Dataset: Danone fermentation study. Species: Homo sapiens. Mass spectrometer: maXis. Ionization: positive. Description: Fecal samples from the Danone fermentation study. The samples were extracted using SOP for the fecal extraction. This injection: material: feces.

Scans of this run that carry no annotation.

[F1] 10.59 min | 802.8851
389.254,4; 409.265,3; 467.310,4; 496.329,4; 505.339,4; 525.349,3; 679.462,3; 795.541,5; 801.238,18; 802.888,100

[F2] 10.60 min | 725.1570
685.438,79; 686.440,32; 706.151,75; 706.485,100; 706.819,46; 707.151,15; 707.484,11; 723.163,16; 723.510,25; 725.156,70

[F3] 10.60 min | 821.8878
200.117,8; 706.457,10; 802.880,25; 803.218,25; 803.535,11; 803.881,8; 819.574,7; 819.898,15; 820.236,49; 821.887,100

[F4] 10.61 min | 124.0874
83.061,4; 124.086,100

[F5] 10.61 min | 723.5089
87.045,22; 233.177,10; 685.361,8; 685.435,100; 686.439,24; 706.155,19; 706.479,21; 706.822,16; 721.484,9; 723.508,8

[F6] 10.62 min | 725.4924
87.044,20; 685.437,59; 686.440,41; 706.153,81; 706.483,100; 706.817,63; 723.174,16; 723.499,26; 723.830,16; 725.491,90

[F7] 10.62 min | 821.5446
81.033,12; 87.045,11; 203.122,12; 706.152,14; 802.888,14; 803.223,19; 803.568,17; 818.588,13; 819.907,20; 821.554,100

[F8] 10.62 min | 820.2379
87.045,72; 175.131,53; 802.895,46; 803.226,70; 816.057,78; 816.525,48; 816.565,71; 817.605,67; 818.600,58; 820.241,100

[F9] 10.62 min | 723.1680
87.044,26; 243.160,12; 325.217,14; 685.433,100; 686.445,32; 706.158,47; 706.481,34; 707.135,14; 721.500,41; 723.167,25

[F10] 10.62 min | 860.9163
87.045,7; 117.092,11; 802.886,10; 803.223,20; 803.558,14; 803.893,9; 857.634,9; 858.307,10; 859.276,12; 860.928,100

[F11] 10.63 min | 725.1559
87.043,10; 685.432,68; 686.439,25; 706.154,99; 706.483,75; 706.816,53; 707.155,14; 722.513,10; 723.170,20; 725.152,100

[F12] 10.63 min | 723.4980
81.030,16; 87.043,28; 233.175,12; 337.100,11; 685.434,100; 686.441,42; 706.153,39; 706.484,14; 721.515,19; 721.569,16

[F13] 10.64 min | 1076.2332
87.043,10; 261.169,8; 1047.719,21; 1048.225,9; 1048.258,12; 1048.714,9; 1073.259,17; 1073.751,21; 1074.262,11; 1076.233,100

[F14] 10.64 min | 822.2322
87.043,14; 706.482,16; 802.892,28; 803.227,41; 803.558,23; 818.577,19; 819.902,32; 820.238,43; 820.573,38; 822.221,100

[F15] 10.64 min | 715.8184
87.042,15; 108.087,11; 255.154,10; 295.857,13; 337.095,17; 712.140,14; 712.463,21; 713.845,11; 714.159,24; 715.819,100

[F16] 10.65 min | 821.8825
81.031,10; 87.042,11; 706.152,10; 802.888,21; 803.232,15; 803.552,18; 818.577,11; 819.893,20; 820.233,26; 821.889,100

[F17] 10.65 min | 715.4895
99.082,11; 229.143,17; 383.262,12; 437.280,16; 510.336,13; 711.813,24; 712.154,45; 712.460,12; 712.962,20; 715.483,100

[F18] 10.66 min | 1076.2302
1047.721,12; 1048.234,10; 1048.730,6; 1052.726,6; 1053.232,7; 1073.249,21; 1073.753,16; 1074.113,4; 1074.260,17; 1076.232,100

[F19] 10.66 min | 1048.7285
563.374,3; 621.419,3; 737.491,3; 853.587,3; 1045.252,11; 1045.749,12; 1046.255,10; 1046.723,5; 1047.214,11; 1048.735,100

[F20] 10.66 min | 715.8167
87.043,26; 99.081,15; 337.115,25; 561.363,18; 711.801,20; 712.979,15; 713.164,15; 713.830,16; 714.173,15; 715.819,100

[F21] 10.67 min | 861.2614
99.079,7; 699.481,7; 795.539,6; 802.883,8; 803.221,20; 803.556,13; 803.881,7; 859.274,20; 859.605,25; 861.263,100

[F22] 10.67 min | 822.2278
87.044,17; 802.899,34; 803.228,30; 803.554,22; 803.885,16; 806.546,12; 819.905,24; 820.232,45; 820.563,37; 822.224,100

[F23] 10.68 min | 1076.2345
81.032,5; 87.046,7; 337.106,5; 1047.724,12; 1048.255,6; 1071.792,5; 1073.248,22; 1073.748,38; 1074.259,14; 1076.227,100

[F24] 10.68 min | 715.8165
81.033,10; 87.041,15; 99.080,9; 117.090,12; 255.158,9; 387.231,7; 712.473,15; 713.472,7; 714.166,11; 715.822,100

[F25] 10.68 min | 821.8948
87.046,14; 99.081,11; 475.303,9; 706.485,10; 802.883,13; 803.218,43; 803.569,24; 819.904,24; 820.238,57; 821.889,100

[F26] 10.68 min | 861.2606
99.079,5; 175.133,5; 554.373,5; 802.890,9; 803.231,9; 803.543,6; 853.584,6; 859.276,17; 859.612,26; 861.265,100

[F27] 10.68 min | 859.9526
380.255,41; 554.374,49; 795.542,43; 802.883,80; 803.213,96; 803.562,100; 803.896,85; 854.595,42; 858.298,42; 859.950,43

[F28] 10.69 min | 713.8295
87.040,59; 99.080,84; 235.159,49; 296.194,55; 337.102,75; 445.270,61; 711.483,100; 711.810,79; 712.155,80; 713.829,92

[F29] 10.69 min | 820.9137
108.084,62; 117.090,72; 706.154,62; 706.482,59; 706.821,58; 802.884,100; 803.223,74; 806.572,51; 818.575,74; 819.237,57

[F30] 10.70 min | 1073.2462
87.043,77; 145.086,24; 853.630,21; 969.683,20; 1052.729,26; 1053.227,43; 1053.751,26; 1069.231,26; 1070.782,32; 1073.262,100

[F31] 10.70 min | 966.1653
273.169,9; 822.584,8; 921.077,8; 929.440,8; 930.616,10; 953.855,13; 963.189,18; 963.672,20; 964.172,8; 966.166,100

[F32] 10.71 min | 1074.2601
81.032,22; 87.044,55; 233.175,20; 261.170,17; 1048.221,17; 1052.723,38; 1053.214,41; 1053.725,22; 1071.284,29; 1074.260,100

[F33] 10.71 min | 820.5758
87.042,17; 117.092,19; 261.168,26; 365.142,18; 510.837,17; 706.481,16; 803.225,24; 803.564,36; 817.577,17; 820.565,100

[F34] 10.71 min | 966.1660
99.067,15; 255.153,13; 706.144,15; 803.529,17; 961.649,17; 963.204,23; 963.667,19; 964.186,15; 964.653,16; 966.162,100

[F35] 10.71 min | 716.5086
87.045,98; 99.080,95; 117.093,79; 305.870,73; 337.105,63; 389.240,71; 437.287,68; 712.985,100; 713.831,63; 714.822,69

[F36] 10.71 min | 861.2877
117.091,19; 342.220,22; 670.977,19; 802.899,22; 803.218,29; 803.567,40; 804.231,18; 853.585,28; 859.268,25; 859.613,100

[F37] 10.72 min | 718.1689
87.042,71; 117.090,28; 175.135,22; 200.121,22; 233.176,21; 679.462,18; 715.484,84; 715.818,100; 716.158,68; 716.490,51

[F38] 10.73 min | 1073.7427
87.044,45; 157.121,25; 175.135,25; 707.446,23; 855.591,26; 907.627,26; 1052.711,31; 1070.745,40; 1071.274,43; 1073.749,100

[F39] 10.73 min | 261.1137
90.977,5; 91.981,3; 109.103,3; 115.963,2; 194.129,2; 233.898,2; 261.110,100

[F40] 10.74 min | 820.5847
81.030,31; 87.044,55; 337.099,25; 499.343,28; 802.864,38; 802.919,25; 803.224,52; 817.580,31; 818.586,29; 820.583,100

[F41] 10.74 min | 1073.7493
87.045,18; 171.108,18; 621.427,14; 853.573,22; 1023.710,14; 1052.708,25; 1053.698,25; 1070.766,27; 1072.178,15; 1073.749,100

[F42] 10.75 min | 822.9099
87.043,37; 802.894,35; 803.224,20; 803.551,25; 819.904,48; 820.239,75; 820.571,87; 820.920,53; 821.254,33; 822.900,100

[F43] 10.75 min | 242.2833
85.097,3; 172.976,3; 173.111,4; 175.957,5; 222.978,2; 242.285,100

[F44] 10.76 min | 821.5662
87.043,15; 503.319,11; 786.018,9; 802.891,10; 803.224,20; 818.579,16; 818.897,16; 819.592,8; 819.899,28; 821.554,100

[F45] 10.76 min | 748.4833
724.816,41; 725.157,46; 725.498,83; 725.833,75; 726.169,100; 726.501,40; 726.848,37; 744.502,28; 744.831,26; 745.178,25

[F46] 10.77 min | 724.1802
87.044,67; 117.092,32; 186.125,27; 389.246,23; 447.297,22; 525.853,30; 685.435,100; 686.432,37; 721.836,23; 724.181,66

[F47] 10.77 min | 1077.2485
87.044,4; 203.127,4; 1073.260,7; 1073.745,7; 1074.270,16; 1074.754,12; 1075.277,9; 1075.638,5; 1075.726,72; 1077.249,100

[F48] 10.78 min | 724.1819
81.031,29; 99.082,27; 117.090,46; 175.131,34; 389.257,27; 447.290,28; 525.352,25; 685.434,83; 686.439,47; 724.184,100

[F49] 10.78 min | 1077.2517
99.080,4; 563.364,4; 1073.234,5; 1073.747,14; 1074.267,15; 1074.761,10; 1075.276,18; 1075.544,3; 1075.733,53; 1077.254,100

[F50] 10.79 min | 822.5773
87.044,9; 438.292,5; 802.902,10; 803.218,12; 819.904,13; 820.234,12; 820.567,27; 820.916,20; 821.061,7; 822.568,100

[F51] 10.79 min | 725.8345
87.043,3; 99.079,3; 117.091,3; 325.221,3; 685.439,5; 723.165,4; 723.505,4; 723.848,8; 724.183,11; 725.833,100

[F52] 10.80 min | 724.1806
87.043,80; 99.081,82; 117.091,78; 233.175,45; 438.289,66; 447.294,82; 563.378,54; 685.438,73; 686.437,53; 724.190,100

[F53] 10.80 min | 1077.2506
87.043,3; 99.080,4; 621.423,3; 737.510,3; 1073.759,3; 1074.273,8; 1074.779,7; 1075.281,10; 1075.732,31; 1077.254,100

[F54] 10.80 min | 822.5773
802.886,10; 803.220,12; 803.553,11; 818.934,6; 819.908,18; 820.238,16; 820.570,19; 820.917,12; 821.059,8; 822.568,100

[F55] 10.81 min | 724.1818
87.044,38; 117.093,39; 175.133,32; 447.296,30; 496.326,34; 505.340,47; 621.417,64; 679.462,50; 685.436,100; 724.186,89

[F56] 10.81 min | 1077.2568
621.409,3; 679.466,3; 737.508,3; 1073.243,3; 1073.749,5; 1074.273,13; 1074.773,11; 1075.282,4; 1075.737,27; 1077.252,100

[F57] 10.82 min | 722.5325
87.043,93; 117.091,79; 244.163,69; 389.250,77; 409.264,76; 438.791,66; 447.288,72; 621.412,71; 679.463,100; 685.433,71

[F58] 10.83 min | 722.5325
99.079,96; 175.130,73; 247.830,82; 325.220,100; 438.288,90; 447.294,86; 467.310,83; 505.333,73; 525.351,73; 621.414,73

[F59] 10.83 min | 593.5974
213.162,10; 309.324,26; 310.308,100; 311.313,31; 327.337,50; 581.059,9; 590.419,10; 590.575,16; 591.396,22; 593.590,57

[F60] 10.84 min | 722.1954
99.080,62; 117.091,100; 305.872,79; 438.289,82; 447.295,81; 467.308,77; 467.811,62; 563.378,53; 621.415,76; 679.458,76
